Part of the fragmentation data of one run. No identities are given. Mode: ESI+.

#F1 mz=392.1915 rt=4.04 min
# vs over 50%
107.0482 120.0472 159.0948 170.0712 187.0848 257.9221 260.0648 276.8872 280.7542 301.9587 306.9209 314.3923 329.6662 330.1362 330.9091 335.6546 337.3751 346.4128 352.1407 352.2099 356.8771 382.2002

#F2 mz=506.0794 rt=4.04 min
# vs over 50%
187.1447
# s 15 to 50%
187.0802 201.1276 215.1380 227.1770 252.1420 260.1985 269.1290 274.1870 285.2052 339.1674 363.1910 369.2198 370.8763 381.1271 413.2804 425.6853 448.9930 450.1957 464.3029 482.3054 485.7160

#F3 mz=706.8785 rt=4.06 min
# vs over 50%
215.1350 302.1801 528.0860 706.8832
# s 15 to 50%
103.0544 120.1017 187.1472 223.1077 279.1425 306.1717 374.2041 461.1733 513.2997 549.1235 564.8012 594.7976 624.8422 644.0204 663.3062 663.8753 664.4138 705.3469

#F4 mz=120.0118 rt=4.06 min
# vs over 50%
71.6103 97.9944
# s 15 to 50%
45.7805 51.8543 71.6423 103.0625 106.0621

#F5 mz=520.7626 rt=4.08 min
# vs over 50%
451.4984 520.7569
# s 15 to 50%
120.0821 166.0900 290.8780 329.1136 341.1544 376.2589 395.4851 397.2750 410.8362 419.4489 426.1643 436.3186 442.4854 451.9999 467.2580 480.4861 485.7430 498.4958 507.4986 509.2318

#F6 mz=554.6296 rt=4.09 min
# vs over 50%
185.1327 202.0820 343.1642 494.8493 552.3464
# s 15 to 50%
177.1113 184.0700 201.1238 262.1455 326.1525 369.1701 388.1973 408.3510 416.7875 432.8253 433.2477 479.1764 485.7335 486.7385 498.4880 517.2165 533.7463

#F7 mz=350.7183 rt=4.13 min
# vs over 50%
201.1259 229.1199
# s 15 to 50%
101.0702 118.0873 131.1190 203.9164 212.0906 242.1531 243.1612 260.9172 269.1910 270.1451 279.1692 284.1592 290.8882 296.1993 299.9026 301.8965 310.2125 314.2054 345.0103
# m 4 to 15%
266.8906

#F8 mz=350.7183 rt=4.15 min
# vs over 50%
118.0846 201.1266 229.1210
# s 15 to 50%
181.1333 198.0367 230.9369 251.9103 269.9131 283.8641 284.8860 289.9894 291.8972 294.1559 304.1344 308.1180 312.9160 315.8833 316.0920 318.6554 324.0604 329.8874 339.1797

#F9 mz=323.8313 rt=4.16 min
# vs over 50%
130.0673 159.1130 170.0618 214.8822 252.9239 258.0947 306.1514
# s 15 to 50%
103.0558 126.1366 177.1087 191.0115 204.9322 221.1500 226.0783 239.9359 243.9105 244.9217 255.8837 259.9621 273.0973 291.1360 309.9092

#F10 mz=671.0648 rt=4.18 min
# vs over 50%
120.0674 129.1036 169.0941 201.1277 219.1314 231.1638 348.2339 360.6807 413.2601 427.2584 515.5703 520.7787 521.7903 543.3094 564.7681 587.3126 594.8704 601.2804 607.3421 607.9651 633.8611 659.7589

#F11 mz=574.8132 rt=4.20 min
# vs over 50%
574.8152
# m 4 to 15%
120.0831 196.9571 237.1510 247.1450 253.1944 269.1409 359.1025 388.8354 398.8474 427.8381 480.4792 484.9224 489.6979 501.2467 517.7130 518.1992 525.2919 525.7753 541.5342 565.8185 573.2776

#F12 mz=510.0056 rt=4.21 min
# vs over 50%
131.1224 228.1358 277.1312 292.9181 313.6729 383.8634 388.1018 388.8589 388.8995 397.2076 410.0853 428.7112 429.2115 445.2452 447.2236 450.2210 458.7191 464.7275 489.5658 500.2402 506.7390 507.7281

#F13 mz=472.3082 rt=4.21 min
# vs over 50%
120.0816 130.0603 166.0850 229.1558 235.1478 250.1035 276.1547 299.1330 327.9196 352.1631 356.8395 357.1779 379.8926 384.6710 387.1614 390.1787 394.8550 410.3442 413.1873 414.1912 428.2004 455.3005

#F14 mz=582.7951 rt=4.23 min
# vs over 50%
118.0862 120.0799 157.1294 169.0631 197.1275 205.1203 215.1040 226.0933 234.1265 345.1693 365.6605 368.8834 454.6702 460.1524 476.8311 511.7274 514.7888 516.8047 552.7626 570.2820 580.3406 582.7937

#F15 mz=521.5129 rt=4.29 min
# vs over 50%
187.1475 217.0817 299.1605 320.1328 386.8600 388.8668 397.6519 420.3828 424.4800 429.2265 432.4817 442.5054 443.2426 451.4940 453.1988 453.9830 457.8883 460.2079 472.7202 479.6906 507.5000 508.0244

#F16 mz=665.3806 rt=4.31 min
# vs over 50%
173.1301 201.1255
# s 15 to 50%
120.0834 159.0864 173.1554 402.2410 428.2917 443.2509 458.2717 459.3319 464.2428 471.5612 494.7758 506.8766 534.2935 551.2055 587.2981 591.3543 592.3587 604.7454 618.7445 631.8578

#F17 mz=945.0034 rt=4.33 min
# vs over 50%
187.1148 223.1107 249.1257 274.0981 291.1428 314.0854 341.1765 361.2462 365.2306 413.1711 452.8811 585.2742 685.4724 696.7156 757.8665 782.4268 784.9116 828.8042 830.3691 848.6425 860.6862 878.4211

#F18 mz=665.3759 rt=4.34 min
# vs over 50%
173.1302 201.1242
# s 15 to 50%
159.0763 167.0918 174.1310 218.1180 228.1388 233.1683 269.1616 353.1086 358.2281 406.1742 472.0973 485.8037 496.2466 500.5964 520.7166 528.2232 539.8127 543.4532 551.6261 606.3566

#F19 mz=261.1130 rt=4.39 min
# vs over 50%
200.9299 218.9409 236.9499 237.9539
# s 15 to 50%
88.9535 113.0628 116.9286 124.9725 139.9796 142.9880 158.0088 172.9774 199.9954 202.9371 202.9606 214.9114 220.9370 221.9232 238.9499 241.1149 254.9561 255.8806

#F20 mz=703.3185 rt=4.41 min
# vs over 50%
159.0957 318.1854
# s 15 to 50%
160.0964 170.0608 212.0848 227.1039 228.1478 272.1784 280.1743 301.1555 350.1790 374.3581 386.1416 446.7229 493.7227 510.7329 526.2354 531.8888 544.3398 561.6980 572.2192 590.8533

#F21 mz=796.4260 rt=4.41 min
# vs over 50%
173.0952 259.1733 281.1345 315.1727 346.1313 407.6998 409.2524 485.8256 489.2796 595.2637 621.0536 622.7112 645.2046 645.8297 657.4810 665.3920 667.5262 684.8993 701.8862 702.9387 714.8611 796.4293

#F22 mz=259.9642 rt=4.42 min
# vs over 50%
200.9303 218.9385 236.9480
# s 15 to 50%
97.9905 117.9695 124.9759 133.9788 134.9490 163.9731 172.9617 175.1515 178.1245 182.9781 191.9416 196.9124 198.9214 199.9952 231.9330 234.9469 252.9482 254.9651 258.2290

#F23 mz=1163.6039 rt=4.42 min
# vs over 50%
116.0738 204.0898 239.1227 341.1875 438.2307 583.3114 614.3175 614.3661 654.5601 679.8668 729.3973 730.3862 876.4495 977.9508 1025.5936 1093.2190 1141.5542
# s 15 to 50%
279.1359 420.2645 585.2935 741.8659 993.5281

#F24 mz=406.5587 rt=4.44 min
# vs over 50%
201.1220 294.9005 389.2001
# s 15 to 50%
129.0591 141.1078 156.0983 183.1141 250.8942 285.9030 307.8681 309.8917 312.8979 323.9028 327.1740 332.1860 333.1661 335.6831 338.8901 339.6663 350.8683 362.1866 380.7080

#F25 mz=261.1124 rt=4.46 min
# vs over 50%
218.9393 236.9465
# s 15 to 50%
97.9590 116.9339 124.9715 143.0836 164.9225 175.0409 182.9350 191.9496 194.9115 200.9272 201.9254 202.9257 207.2550 210.9502 216.9439 232.9313 233.9439 242.9572 254.9570 256.9577

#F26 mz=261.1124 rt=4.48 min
# vs over 50%
236.9491
# s 15 to 50%
97.9561 106.9649 107.9748 124.9747 146.9517 163.9659 165.9669 173.0036 178.9968 186.9025 190.9180 198.9452 200.9265 201.9233 205.0091 212.9262 217.9231 218.9396 230.9292 248.9339 254.9603

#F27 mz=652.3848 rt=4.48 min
# vs over 50%
229.1593
# s 15 to 50%
120.0799 215.1448 233.1744 235.1508 344.1458 373.2269 384.7530 390.3635 441.3093 450.1703 472.8370 480.2880 504.6612 505.7974 541.2934 550.2714 556.8456 564.9857 572.3228 585.1442 623.2676

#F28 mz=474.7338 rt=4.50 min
# vs over 50%
418.1893 474.7331
# s 15 to 50%
346.6616 347.1726 418.6940
# m 4 to 15%
229.1567 315.6933 339.6747 345.6818 347.6585 360.6543 367.6765 386.8795 408.7010 409.1857 410.6951 419.1890 419.6951 419.8689 420.1870 425.4456 437.6832

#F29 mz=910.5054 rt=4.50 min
# vs over 50%
169.1355 229.1568 425.2793 486.2358
# s 15 to 50%
171.1545 173.1136 246.1067 270.1911 319.1423 370.1190 397.2036 426.2924 487.2443 562.3114 583.2941 584.2964 654.3666 682.3584 683.3579 718.1266 737.3250 849.9591

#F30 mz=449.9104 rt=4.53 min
# vs over 50%
104.0525 184.1430 246.0942 388.8927
# s 15 to 50%
118.0927 197.1247 200.1456 228.1478 302.1628 336.6663 341.9673 352.8682 383.6802 389.1965 389.6913 395.3732 402.8759 404.3913 408.8821 410.7475 434.2135 445.7379

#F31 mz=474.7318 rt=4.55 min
# vs over 50%
360.6656 474.7354
# s 15 to 50%
111.0823 229.1530 290.1351 310.9190 331.8887 343.9243 347.6585 352.8917 362.0162 370.6668 378.6794 394.3490 411.8211 413.0538 418.1902 418.6981 422.9207 433.8641 440.3520 447.1941

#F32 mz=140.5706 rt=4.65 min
# vs over 50%
110.0402 116.0063 130.9698
# s 15 to 50%
120.9298 122.9517

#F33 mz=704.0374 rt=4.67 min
# vs over 50%
120.0821 169.0993 229.1586 243.1284 308.9745 349.1470 448.2216 466.7591 468.2566 496.8186 504.4868 512.0966 564.1109 572.2323
# s 15 to 50%
169.1355 173.1319 174.0916 184.0727 521.3935 538.7728 644.0064 683.3116

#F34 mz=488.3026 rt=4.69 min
# vs over 50%
488.3019
# m 4 to 15%
235.1417 359.8723 395.2545 413.2667 423.4857 456.8242 470.2856
# w up to 4%
165.0580 272.1838 274.1376 308.9010 312.9121 330.9068 334.8502 367.3598 382.3170 394.8115 395.8268 425.0311 435.2426 446.8743

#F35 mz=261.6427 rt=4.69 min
# vs over 50%
200.9268 236.9478
# s 15 to 50%
93.9895 133.9751 143.9960 159.1215 162.0137 163.0188 163.9756 170.9652 175.0304 182.9765 194.9188 198.9597 202.9272 203.9192 204.1011 207.9490 218.9398 222.1426 237.9500 254.9559

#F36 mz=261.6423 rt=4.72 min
# vs over 50%
200.9278 236.9512 237.9465 238.9487 254.9612
# s 15 to 50%
133.9825 145.0303 153.0229 180.0368 180.9458 191.8845 200.1371 200.1991 212.9465 218.9422 220.9353 221.9426 223.1731 226.9200 228.9241 229.0024 230.9273

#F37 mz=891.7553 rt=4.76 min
# vs over 50%
219.0973
# s 15 to 50%
120.0821 221.0731 387.2632 414.2398 451.2266 610.2786 670.7283 671.6874 699.7448 704.2637 704.4075 718.3187 729.6873 734.5068 750.2210 750.4064 768.9411 777.6465 778.7014 785.1458 816.9354

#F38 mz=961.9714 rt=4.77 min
# vs over 50%
959.9677
# s 15 to 50%
186.0817 383.2748 535.7651 706.7482 786.3675 799.6949 811.1152 827.7389 828.1512 839.6857 841.6245 852.6534 869.6073 872.8264 894.3419 935.9230
# m 4 to 15%
290.1182 303.1253 806.2367 888.1035 919.2845

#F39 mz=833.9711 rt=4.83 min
# vs over 50%
101.0079 322.1501 361.1495 450.2429 652.1183 696.7261
# s 15 to 50%
136.0726 154.0512 239.1104 242.1482 256.1353 272.1641 373.2153 436.3061 462.7774 466.2003 519.2170 596.2984 669.7339 703.3978 830.9370 833.9745

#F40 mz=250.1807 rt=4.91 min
# vs over 50%
98.0595 115.9591 116.9320 120.0559 134.9397 135.0114 146.9174 162.9370 165.9208 166.9272 177.0345 180.9485 188.9377 196.9040 208.9345 234.9464
# s 15 to 50%
138.9525 145.9906 155.9293 156.0809 185.9270 191.9424

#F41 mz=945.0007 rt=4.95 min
# vs over 50%
174.1494 205.0775 439.2126 783.8804 863.2512 931.4350
# s 15 to 50%
107.9686 249.1602 351.1517 361.2290 393.1010 466.2303 490.2794 568.3588 720.7476 751.2134 783.6797 799.6724 820.6597 868.3928 941.5816 941.8625

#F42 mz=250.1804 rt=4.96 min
# vs over 50%
106.0027 115.9634 117.9986 118.9485 134.9235 155.9218 161.9406 166.9347 170.9730 173.9289 180.9860 182.9391 198.8750 200.9566 205.9344 210.9546 213.9351 222.9442 227.9735 230.9914 234.9353 244.9996

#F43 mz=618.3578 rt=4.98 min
# vs over 50%
132.0996 235.1325 239.1012 278.9032 384.0740 386.2339 470.8441 482.1129 482.3401 485.8212 495.2982 503.2739 510.7868 514.2651 520.3170 530.7786 531.0812 538.8098 551.9534 554.7878 580.2152 616.5632

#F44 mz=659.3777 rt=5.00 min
# vs over 50%
229.1566
# s 15 to 50%
101.0759 201.1238 315.1645 337.1594 340.1479 342.2360 371.2264 428.2587 430.3405 445.2854 478.2707 481.2523 513.0428 524.8073 539.7618 552.7579 614.7756 616.0938 618.9029 624.7938 659.3755

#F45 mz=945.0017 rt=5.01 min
# vs over 50%
102.0768 121.0830 159.0035 190.0500 215.1331 233.1166 447.1815 522.2618 554.3593 655.3495 697.6772 769.3550 817.7375 834.6816 905.4583 942.6934
# s 15 to 50%
138.0858 229.1530 440.1682 815.6559 823.2444 944.9925

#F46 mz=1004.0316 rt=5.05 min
# vs over 50%
943.9941
# s 15 to 50%
84.9214 267.1280 296.2006 342.1808 356.1706 399.1495 601.2804 614.3168 626.3070 688.3254 703.7357 727.2593 748.7390 778.1461 858.6497 861.9419 872.5677 878.6629 903.3994 933.6168 944.9908

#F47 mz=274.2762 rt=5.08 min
# vs over 50%
106.0856 274.2769
# s 15 to 50%
102.0921 212.9201 230.2459 256.2635 257.2679
# m 4 to 15%
134.9434 152.9532 158.9258 162.9349 180.9485 186.9134 187.9106 212.2414 220.9104 231.9543 242.9324 252.9727 269.9196 270.9309 272.1115

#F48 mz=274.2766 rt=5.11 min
# vs over 50%
274.2766
# s 15 to 50%
106.0858 256.2644
# m 4 to 15%
102.0915 152.0053 158.9256 176.9433 180.9510 188.9760 193.9549 194.9512 203.9180 211.9312 212.2405 212.9156 213.2510 215.8869 217.9534 220.9636 230.9331 234.9531 269.9229

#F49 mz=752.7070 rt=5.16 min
# vs over 50%
242.1520
# s 15 to 50%
86.0955 129.0568 173.1345 213.1597 243.1527 281.1779 328.2404 356.2382 403.1899 410.1709 442.2603 538.2518 542.2986 551.2662 571.7801 588.3355 654.0815 665.1835 666.7551 679.7371 698.0400

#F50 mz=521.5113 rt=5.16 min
# vs over 50%
379.8654 391.3235 404.4923 409.7961 424.4821 449.8073 489.0023 498.4942 515.0417 519.7542
# s 15 to 50%
237.1357 366.8221 369.8778 409.1653 442.5019 456.7774 460.5026 489.4909 496.1845 498.8479 507.5035 509.0027

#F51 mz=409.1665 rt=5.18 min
# vs over 50%
409.1663
# s 15 to 50%
352.8745
# m 4 to 15%
91.0568 225.0232 272.8956 274.9103 282.8958 289.1056 290.0300 292.8977 297.1776 297.8951 298.8989 304.3566 310.9171 314.8548 320.8939 327.8835 341.2426 357.8590 369.9391 370.8809

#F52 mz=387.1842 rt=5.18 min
# vs over 50%
105.0709
# s 15 to 50%
125.1082 154.9467 161.0984 164.9327 233.8982 234.9037 244.0410 255.8773 259.9942 262.9033 273.8510 274.8927 291.8665 304.8325 309.9407 311.8181 332.2441 350.8161 350.8720 368.8997 369.8778

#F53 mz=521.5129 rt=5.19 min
# vs over 50%
409.1637
# s 15 to 50%
271.9671 356.8620 373.8692 389.8210 395.4826 398.2673 401.1520 414.3532 424.4774 442.4803 442.9954 452.0006 457.8031 463.2442 469.3209 476.7920 480.4773 498.9635 501.8707 507.4936 519.2915

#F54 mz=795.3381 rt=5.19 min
# vs over 50%
409.1640
# s 15 to 50%
410.1713 411.1751
# m 4 to 15%
113.0205 171.1187 173.0926 221.1116 228.1418 406.2063 424.2437 439.7174 445.8441 468.8640 476.2403 548.7925 619.3090 620.7609 638.9966 640.2247 662.2251 669.0182 760.4492

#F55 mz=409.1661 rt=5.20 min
# vs over 50%
409.1664
# m 4 to 15%
188.1507 205.9163 256.8862 271.8916 286.8899 289.1035 290.1114 292.8982 292.9223 306.8755 308.3695 312.9070 316.8535 322.9006 328.8934 339.8690 341.2378 360.8622 366.9289 368.8896 370.8863

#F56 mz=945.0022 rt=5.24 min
# vs over 50%
135.0044 228.1328 229.1620 381.6907 648.1855 678.2435 705.6799 705.7274 747.0082 747.7210 774.1263 799.6498 806.6379 815.7241 855.8235 878.4210 880.1029
# s 15 to 50%
340.1810 504.2588 540.2613 662.7322 826.6627

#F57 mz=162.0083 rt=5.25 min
# vs over 50%
106.9667 133.9797 142.9851
# s 15 to 50%
88.9519 97.9570 116.0620 116.9298 117.9608 122.0177 123.9556 127.9716 134.9420 134.9813 135.1047 138.0367 140.9596 144.0828 146.0831 146.1013 146.1277 148.1096 149.1213

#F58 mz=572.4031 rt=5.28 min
# vs over 50%
129.1046
# s 15 to 50%
130.1080 172.1147 187.1284 202.1581 234.1418 245.2675 255.1425 297.9844 302.8862 362.2169 403.8631 408.3309 436.9008 439.8217 454.8569 457.3689 465.3517 476.8181 483.3284 483.3609 507.5086

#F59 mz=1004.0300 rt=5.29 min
# vs over 50%
944.0051 945.0064
# s 15 to 50%
206.0848 215.1448 342.2102 375.2173 379.2179 415.1922 489.1960 529.8436 830.6558 836.6376 860.6511 877.6662 880.6462 898.5905 900.6081 906.8782 943.2434 944.1605 946.0143 973.4438

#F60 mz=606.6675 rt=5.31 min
# vs over 50%
202.0893 229.1588 259.0949 387.2202 490.8128 524.2740
# s 15 to 50%
243.1371 327.1488 328.7202 363.0962 432.4941 450.3308 477.3267 480.8159 481.2567 492.8121 516.8047 518.0089 541.1313 546.9105 547.2969 577.8351

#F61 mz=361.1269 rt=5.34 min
# vs over 50%
174.0956 189.0938 196.1069 256.0066 258.0019 320.9031 326.0949
# s 15 to 50%
148.0732 158.9770 183.0912 200.1077 202.1174 209.1143 242.9169 260.9160 275.8901 294.1338 325.0966 329.8939 338.1568 347.1985 352.8730

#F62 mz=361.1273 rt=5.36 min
# vs over 50%
189.0958 256.0067 258.0035
# s 15 to 50%
169.0815 175.0918 186.9714 196.1088 203.1015 251.8976 257.0111 257.1405 259.9993 262.9323 299.9148 302.8940 316.9222 317.9153 325.1121 329.8939 332.8818 338.9128 347.1837

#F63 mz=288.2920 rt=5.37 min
# vs over 50%
106.0851 115.0907 135.9449 201.0529 234.9414 244.2718 263.0420 270.2845 288.2946
# s 15 to 50%
102.0949 120.0843 135.0484 140.8947 146.0099 149.0265 156.8975 157.0122 168.9311 171.0481 176.9017 200.8868 230.8704

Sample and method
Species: Homo sapiens
Mass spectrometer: maXis
Extract: ethyl acetate then methanol
Clinical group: cystic fibrosis
Method: maXis qTOF, positive mode
Material: sputum
Dataset: 4y longitudinal
